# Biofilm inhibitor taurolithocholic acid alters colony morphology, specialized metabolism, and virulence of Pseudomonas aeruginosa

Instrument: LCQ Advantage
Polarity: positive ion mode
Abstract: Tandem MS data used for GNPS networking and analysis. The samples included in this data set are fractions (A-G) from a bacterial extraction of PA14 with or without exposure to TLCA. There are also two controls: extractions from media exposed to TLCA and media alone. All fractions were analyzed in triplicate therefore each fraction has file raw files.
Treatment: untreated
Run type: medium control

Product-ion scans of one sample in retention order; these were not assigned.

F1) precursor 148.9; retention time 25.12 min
M/Z	rel_int [%]
72.6	2
102.5	4
115.7	4
116.6	100
129.3	9
133.7	3
134.4	30
148.8	49

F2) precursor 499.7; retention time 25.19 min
M/Z	rel_int [%]
191.5	6
274.3	51
275.6	12
306.2	7
386.6	100
387.5	17
401.4	16
403.5	14
413.9	19
417.8	34
418.5	16
419.4	15
425.6	30
433.0	9
437.2	7
438.5	13
441.3	9
463.9	8
480.8	17
483.8	9
484.9	18
500.1	19

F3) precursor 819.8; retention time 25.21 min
M/Z	rel_int [%]
286.4	13
355.2	35
428.4	42
476.0	17
506.4	17
563.1	18
567.7	94
593.7	22
625.3	45
626.4	29
688.2	33
700.6	16
705.1	12
748.6	42
755.7	100
766.3	39
773.1	53
788.3	25
796.3	19
801.4	25
811.0	25
819.8	59

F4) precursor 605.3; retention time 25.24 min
M/Z	rel_int [%]
278.6	5
305.9	3
313.4	8
358.2	5
361.1	5
362.3	8
369.6	8
370.2	6
380.3	3
385.0	6
417.3	4
425.6	35
437.1	6
440.0	4
464.4	4
478.2	4
493.0	68
493.7	4
549.2	100
573.0	5
594.9	36
596.0	8

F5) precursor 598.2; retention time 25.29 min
M/Z	rel_int [%]
186.5	8
242.7	9
249.8	9
298.4	7
305.8	17
354.5	25
361.7	39
362.6	12
372.1	5
409.1	7
417.7	66
418.7	16
467.0	19
480.7	6
484.3	16
485.2	39
485.9	9
498.3	18
541.1	100
541.8	64
579.0	31
580.1	16

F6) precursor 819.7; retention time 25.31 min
M/Z	rel_int [%]
429.0	15
551.5	42
574.6	55
608.4	23
624.3	28
631.9	24
639.3	23
682.0	23
720.3	18
734.8	9
745.9	12
755.6	9
756.4	23
773.2	100
787.1	38
788.9	86
790.6	37

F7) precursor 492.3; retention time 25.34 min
M/Z	rel_int [%]
222.6	15
240.8	14
266.6	31
267.5	19
268.7	23
286.4	10
298.0	12
352.0	10
361.8	17
365.5	24
366.6	32
378.8	51
379.7	67
380.7	43
395.8	14
396.6	41
397.7	40
410.1	11
411.3	100
412.3	22
433.0	16
434.4	15

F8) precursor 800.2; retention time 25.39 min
M/Z	rel_int [%]
415.8	43
424.7	89
459.5	61
619.6	100
669.9	33
672.5	41
763.9	50
771.6	20
772.8	20
781.4	18

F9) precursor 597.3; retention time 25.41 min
M/Z	rel_int [%]
186.6	20
193.6	17
242.6	17
249.5	17
298.6	27
305.7	56
354.7	39
361.8	79
368.6	8
372.4	17
386.2	20
410.4	18
417.7	74
462.7	8
466.8	29
480.3	11
484.1	10
485.0	28
498.3	44
541.2	100
578.8	61
580.0	19

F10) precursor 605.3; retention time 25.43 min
M/Z	rel_int [%]
278.8	2
313.6	3
362.5	3
369.5	6
372.0	3
384.6	2
410.1	4
418.6	10
424.4	2
425.8	42
436.9	3
441.1	3
482.8	5
492.9	58
493.6	10
549.1	100
549.7	13
595.0	45
596.0	7
605.1	4

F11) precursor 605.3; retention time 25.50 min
M/Z	rel_int [%]
313.4	2
329.1	3
353.8	2
362.5	5
369.4	12
370.4	3
410.1	3
418.2	3
425.7	28
436.9	3
440.3	2
441.2	3
482.7	3
493.0	57
549.2	100
594.9	37
596.0	4
605.2	3

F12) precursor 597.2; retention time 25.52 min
M/Z	rel_int [%]
186.3	14
242.5	17
249.5	25
298.5	40
305.7	80
354.3	38
355.1	28
361.8	100
410.5	32
417.6	95
418.3	16
466.8	71
467.8	16
484.0	16
485.2	66
498.0	34
498.7	33
499.4	13
541.0	85
541.6	50
578.9	96
579.8	28
